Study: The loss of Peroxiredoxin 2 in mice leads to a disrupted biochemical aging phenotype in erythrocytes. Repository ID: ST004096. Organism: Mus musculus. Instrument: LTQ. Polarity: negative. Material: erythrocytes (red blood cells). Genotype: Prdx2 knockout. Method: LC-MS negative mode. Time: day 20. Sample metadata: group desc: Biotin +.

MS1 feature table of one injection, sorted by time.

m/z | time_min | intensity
272.9 | 6.68 | 2.4e3
311.5 | 6.68 | 1.5e3
350.0 | 6.68 | 1.3e3
313.3 | 6.69 | 1.4e3
350.9 | 6.70 | 2.5e3
280.4 | 6.71 | 3.4e3
250.6 | 6.73 | 2.5e3
287.2 | 6.74 | 1.8e3
250.2 | 6.75 | 1.8e3
293.1 | 6.75 | 1.4e3
226.4 | 6.75 | 1.4e3
326.4 | 6.78 | 2.1e3
302.2 | 6.78 | 1.9e3
314.4 | 6.80 | 1.5e3
330.8 | 6.82 | 1.8e3
244.3 | 6.82 | 1.5e3
106.3 | 6.83 | 1.3e4
315.7 | 6.83 | 1.7e3
350.7 | 6.85 | 1.6e3
295.0 | 6.85 | 1.5e3
372.7 | 6.88 | 3.0e3
309.2 | 6.93 | 1.3e3
350.8 | 6.94 | 1.5e3
315.9 | 6.96 | 1.6e3
156.2 | 6.97 | 2.2e3
351.1 | 7.01 | 1.4e3
333.2 | 7.01 | 1.3e3
311.3 | 7.01 | 1.4e3
363.6 | 7.02 | 2.7e3
316.3 | 7.02 | 2.0e3
244.2 | 7.02 | 1.5e3
295.2 | 7.04 | 1.7e3
268.6 | 7.07 | 1.5e3
350.8 | 7.08 | 1.8e3
286.9 | 7.09 | 2.0e3
316.5 | 7.10 | 1.6e3
562.9 | 7.11 | 1.5e3
226.1 | 7.12 | 1.5e3
202.3 | 7.14 | 1.5e3
274.1 | 7.15 | 1.3e3
156.2 | 7.18 | 1.9e3
372.9 | 7.19 | 2.0e3
327.0 | 7.19 | 1.5e3
273.0 | 7.20 | 2.0e3
310.8 | 7.20 | 1.5e3
326.7 | 7.23 | 2.2e3
332.8 | 7.23 | 1.4e3
299.2 | 7.25 | 1.4e3
216.2 | 7.27 | 1.6e3
265.1 | 7.27 | 1.5e3
328.5 | 7.31 | 1.5e3
287.1 | 7.32 | 1.4e3
372.6 | 7.37 | 2.1e3
313.2 | 7.37 | 1.5e3
330.3 | 7.37 | 1.5e3
247.0 | 7.38 | 1.4e3
222.7 | 7.40 | 2.3e3
266.7 | 7.40 | 1.9e3
329.2 | 7.40 | 1.4e3
363.3 | 7.43 | 1.5e3
